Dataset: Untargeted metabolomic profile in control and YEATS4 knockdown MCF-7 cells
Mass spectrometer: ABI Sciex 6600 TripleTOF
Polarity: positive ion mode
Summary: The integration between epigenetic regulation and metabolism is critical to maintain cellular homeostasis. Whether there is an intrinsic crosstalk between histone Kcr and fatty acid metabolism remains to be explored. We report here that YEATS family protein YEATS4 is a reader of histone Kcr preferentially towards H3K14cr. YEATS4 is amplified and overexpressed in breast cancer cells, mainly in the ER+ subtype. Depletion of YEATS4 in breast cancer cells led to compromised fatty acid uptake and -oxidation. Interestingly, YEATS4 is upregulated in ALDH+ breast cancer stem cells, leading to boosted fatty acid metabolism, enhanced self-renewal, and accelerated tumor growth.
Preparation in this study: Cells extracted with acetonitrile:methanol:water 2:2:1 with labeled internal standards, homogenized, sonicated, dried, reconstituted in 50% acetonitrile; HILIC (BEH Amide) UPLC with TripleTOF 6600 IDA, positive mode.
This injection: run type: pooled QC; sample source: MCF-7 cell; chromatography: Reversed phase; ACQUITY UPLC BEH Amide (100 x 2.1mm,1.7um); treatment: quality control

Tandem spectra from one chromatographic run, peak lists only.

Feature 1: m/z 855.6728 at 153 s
<Mz>86.1019 140.1150 154.1036 166.8899 184.0793 265.2287 266.7713 283.0527 298.3095 313.3371 315.3453 328.8460 340.3495 424.9495 426.9479 438.3246 490.1657 543.5267 574.8086 575.8266 609.8740 633.8300 643.3870 667.5322 672.6143 726.5891 796.5869 855.6775</Mz>
<rel>51 51 51 51 154 51 51 51 51 51 51 51 51 51 51 51 51 103 51 103 51 51 51 256 103 825 269 1000</rel>

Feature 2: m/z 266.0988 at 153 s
<Mz>45.0339 57.0324 59.0570 97.0716 98.9806 100.0756 103.0426 112.0088 126.0868 131.0439 136.0655 137.0541 148.0681 158.0379 172.8996 176.0143 177.0749 178.8579 180.1495 180.9880 181.1393 184.0086 187.7717 189.0140 190.0762 192.0596 195.0432 202.1709</Mz>
<rel>55 27 27 27 27 55 27 27 27 55 1000 27 27 27 23 23 27 23 23 23 23 23 23 23 23 23 23 27</rel>

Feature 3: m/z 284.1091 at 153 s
<Mz>59.0462 119.0425 136.0655 137.0689 152.0603 177.0693 192.0615</Mz>
<rel>30 30 1000 30 30 30 30</rel>

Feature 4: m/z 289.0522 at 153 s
<Mz>69.0345 84.0446 87.9793 113.0375 116.0849 127.0465 128.0305 130.0596 136.0655 147.0864 153.1106 183.1194 186.9791 191.1764 192.8941 193.9945 194.2001 195.0471 196.8550 197.1884 197.9588 203.1732 205.0646 206.1084 215.1928 266.0942 284.1599 284.3495</Mz>
<rel>200 200 600 200 200 200 200 200 1000 200 200 171 171 171 171 171 171 200 171 171 171 171 171 171 200 200 200 200</rel>

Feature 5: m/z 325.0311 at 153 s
<Mz>56.0054 60.0875 68.0304 80.9481 86.0926 87.9793 132.8989 152.9090 160.0619 164.0442 198.0537 207.2095 216.0244 219.0840 220.0690 222.8673 224.0606 225.8481 226.1396 230.0705 230.8791 235.1180 246.0513 267.9061 281.3289 289.0611 308.1737 314.1706</Mz>
<rel>29 25 25 1000 29 145 29 29 29 29 29 29 29 25 25 25 29 25 25 25 25 25 29 29 29 58 29 29</rel>

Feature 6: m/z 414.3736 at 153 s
<Mz>54.9670 60.0831 80.9506 85.0319 87.9766 109.9362 136.0655 144.1019 147.0745 156.1443 244.8338 253.2277 259.0983 261.2632 261.7427 268.9837 270.0819 270.7244 272.1692 276.1413 277.1090 278.0737 278.2565 279.1011 301.3558 355.3090 355.9583 382.4033</Mz>
<rel>98 196 196 1000 196 98 631 196 98 98 98 98 84 84 84 84 84 84 84 84 98 98 84 925 84 196 98 98</rel>

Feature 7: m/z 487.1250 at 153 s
<Mz>67.8949 73.0484 76.0380 99.0547 136.0622 144.9670 146.9740 151.0517 155.0365 168.0864 180.0194 185.0452 189.0140 205.0566 208.0803 212.0583 213.0254 228.0499 234.0439 240.0525 258.0610 260.0787 279.1034 279.8459 311.0769 339.0694 384.0926 414.3832</Mz>
<rel>170 170 170 340 510 170 170 1000 510 170 170 850 340 170 340 170 340 340 170 170 680 340 340 170 680 680 510 340</rel>

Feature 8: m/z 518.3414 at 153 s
<Mz>86.0978 104.1067 123.0112 136.0704 146.1726 146.9876 147.9262 151.0465 171.9989 184.0848 185.0414 187.9721 213.0172 240.0504 265.2513 311.0794 313.2794 327.3589 339.0487 343.8633 354.9012 377.3360 381.3268 384.0843 400.9142 406.1085 419.0134 459.2584</Mz>
<rel>165 165 165 165 165 827 165 165 165 331 165 165 165 165 165 165 331 165 165 165 165 165 331 331 165 496 165 1000</rel>

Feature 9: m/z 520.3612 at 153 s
<Mz>133.0869 136.0638 184.0810 408.0991 459.2704 477.3254 502.3653 518.5327</Mz>
<rel>35 23 1000 35 23 23 23 23</rel>

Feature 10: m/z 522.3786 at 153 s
<Mz>86.0978 184.0791 522.3737</Mz>
<rel>23 1000 32</rel>

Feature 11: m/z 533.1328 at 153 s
<Mz>87.9766 104.1125 184.0791 246.0425 289.0491 414.9298 504.3802 522.3801</Mz>
<rel>134 23 1000 23 470 23 34 71</rel>

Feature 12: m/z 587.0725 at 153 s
<Mz>45.9848 84.9619 92.1064 98.9317 115.0892 201.8533 202.1289 204.8856 210.1716 211.0118 222.9995 235.0060 250.2665 263.0107 283.0381 285.0158 287.9678 289.0491 290.1493 342.9909 374.0427 395.0630 416.0470 417.0509 419.0652 527.1157 549.1036 551.1110</Mz>
<rel>74 74 74 74 74 74 74 74 74 74 74 74 74 74 222 74 74 222 74 370 148 859 296 467 148 1000 492 370</rel>

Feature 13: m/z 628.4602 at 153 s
<Mz>86.0978 95.0880 104.1082 105.1143 125.0065 138.9991 147.1086 184.0791 222.7541 267.0717 282.9908 326.7566 342.9883 351.8551 361.2863 384.2826 384.7043 395.0657 417.0624 426.8109 427.6939 454.4642 456.9603 460.9767 532.8422 569.3758 610.4529 628.4626</Mz>
<rel>21 21 377 21 21 21 21 476 21 64 21 21 21 21 21 21 43 64 21 21 21 21 21 21 43 64 148 1000</rel>

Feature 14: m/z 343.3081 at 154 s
<Mz>70.0294 85.0331 96.0097 98.9191 113.0389 240.2398</Mz>
<rel>35 22 91 22 1000 284</rel>

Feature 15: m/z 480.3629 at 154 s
<Mz>44.0509 57.0356 58.0697 60.0809 69.0555 69.9083 74.0597 85.1018 86.0978 92.0309 95.0880 98.9862 104.1067 121.9753 125.0034 125.1244 166.0664 178.8447 181.0353 184.0848 203.1071 240.1070 240.2442 329.1667 339.3024 421.2891 478.8557 480.3607</Mz>
<rel>14 14 14 29 14 14 14 29 72 14 29 14 343 14 43 14 29 14 72 72 14 122 92 29 168 29 29 1000</rel>

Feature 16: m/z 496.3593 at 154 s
<Mz>86.0978 184.0791 480.3607 496.3545</Mz>
<rel>32 1000 31 21</rel>

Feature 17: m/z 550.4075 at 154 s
<Mz>86.0965 104.1096 125.0018 184.0810 258.1265 367.3325 496.3513 532.4011 550.4085</Mz>
<rel>34 621 26 1000 26 26 34 140 979</rel>

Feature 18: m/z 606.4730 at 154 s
<Mz>60.0809 86.0978 104.1110 184.0772 258.1220 362.9712 423.3975 532.4011 550.4118 571.0839 588.4598 606.4767</Mz>
<rel>11 17 478 417 11 11 17 17 107 11 146 1000</rel>

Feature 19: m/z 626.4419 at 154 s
<Mz>56.9751 60.0820 76.0601 86.0991 96.9138 104.1082 113.0509 117.0834 184.0810 203.1873 221.0959 258.1220 266.0988 267.0648 289.0539 297.0894 314.8485 322.7399 324.7502 336.8759 339.2972 340.3127 347.0082 567.3688 588.4632 606.4698 608.4233 626.4455</Mz>
<rel>15 15 30 45 15 484 15 15 509 30 30 15 15 30 15 15 15 15 15 15 15 30 15 30 60 434 137 1000</rel>

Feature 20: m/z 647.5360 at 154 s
<Mz>86.0991 104.1125 124.9987 184.0810 362.3128 608.4407 626.4349 629.5094 647.5421</Mz>
<rel>38 25 25 1000 25 25 217 25 80</rel>

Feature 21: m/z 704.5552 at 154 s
<Mz>184.0791 185.0815</Mz>
<rel>1000 103</rel>

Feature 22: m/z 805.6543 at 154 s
<Mz>86.0991 184.0791 185.0815 704.6072 805.6430</Mz>
<rel>24 1000 72 184 355</rel>

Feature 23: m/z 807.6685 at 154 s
<Mz>184.0791 185.0796 789.6516 805.6550 807.6707</Mz>
<rel>1000 22 22 116 474</rel>

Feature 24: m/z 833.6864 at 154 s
<Mz>184.0791 807.6787 833.6860</Mz>
<rel>1000 44 662</rel>

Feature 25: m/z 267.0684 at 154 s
<Mz>81.0343 103.0415 135.0236 136.0626 137.0496 140.1019 142.8936 145.1079 151.0642 154.0812 161.1203 171.9516 172.9130 173.1552 180.8865 192.1790 195.1360 201.1039 203.0056 222.1406 223.0821 223.9982 224.1497 224.9647 225.7579 225.9227 226.0959 227.9360</Mz>
<rel>333 333 333 1000 667 333 333 333 667 333 333 333 333 333 333 333 333 333 333 333 333 333 667 333 333 667 333 667</rel>

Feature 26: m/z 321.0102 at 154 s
<Mz>79.0566 82.0101 98.9767 107.9796 110.9793 119.0582 136.0692 150.9883 168.9992 171.0075 174.0217 179.9785 189.0319 196.9207 201.2454 202.8375 204.9264 209.8748 211.1023 213.9336 215.1811 223.0275 229.9838 254.8547 262.9385 267.2632 274.1490 303.1403</Mz>
<rel>333 333 667 333 1000 333 333 1000 333 333 333 333 333 286 286 286 286 286 286 286 286 333 333 333 333 333 333 333</rel>

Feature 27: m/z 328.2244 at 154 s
<Mz>49.9961 53.9415 57.0708 70.0284 82.9495 88.0402 93.0695 97.0636 98.9865 100.8633 109.1026 113.0438 115.0413 121.1003 132.0695 133.0873 134.0684 136.0659 138.0600 180.0784 184.1407 198.0860 208.1438 209.1263 236.1369 254.1507 265.1880 310.2283</Mz>
<rel>250 250 500 250 500 250 250 250 500 250 250 250 250 250 250 250 250 250 1000 500 750 750 500 750 500 750 500 500</rel>

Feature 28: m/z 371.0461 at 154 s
<Mz>83.0353 101.0582 111.0489 129.0586 136.0675 155.0579 177.1016 236.1413 239.1831 243.8306 245.3097 247.1224 249.0105 249.1657 252.1004 252.9960 255.7237 257.0964 257.2835 257.7684 258.0505 264.2848 273.1633 275.8223 324.8778 328.2123 333.8144 371.0465</Mz>
<rel>250 500 500 1000 500 500 250 250 214 214 214 214 214 214 214 214 250 214 214 250 214 214 250 250 250 250 250 500</rel>

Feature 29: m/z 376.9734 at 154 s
<Mz>70.0660 107.9767 128.0261 135.0171 136.0642 150.9831 157.8865 168.9371 174.8403 193.1036 201.0580 207.9411 208.9454 211.0084 223.0107 226.9547 228.9662 232.0002 244.1467 244.9995 248.2105 257.0874 257.7661 267.0702 267.9782 283.0342 297.9994 341.0089</Mz>
<rel>174 87 87 87 174 87 87 174 87 87 87 174 1000 87 174 87 87 87 87 87 87 87 87 87 174 261 348 87</rel>

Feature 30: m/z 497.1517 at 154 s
<Mz>86.0981 87.1025 97.0331 104.1171 113.0393 184.0777 185.0859 255.0813 314.2886 400.9632 479.3432</Mz>
<rel>27 36 36 27 158 1000 307 45 27 27 27</rel>
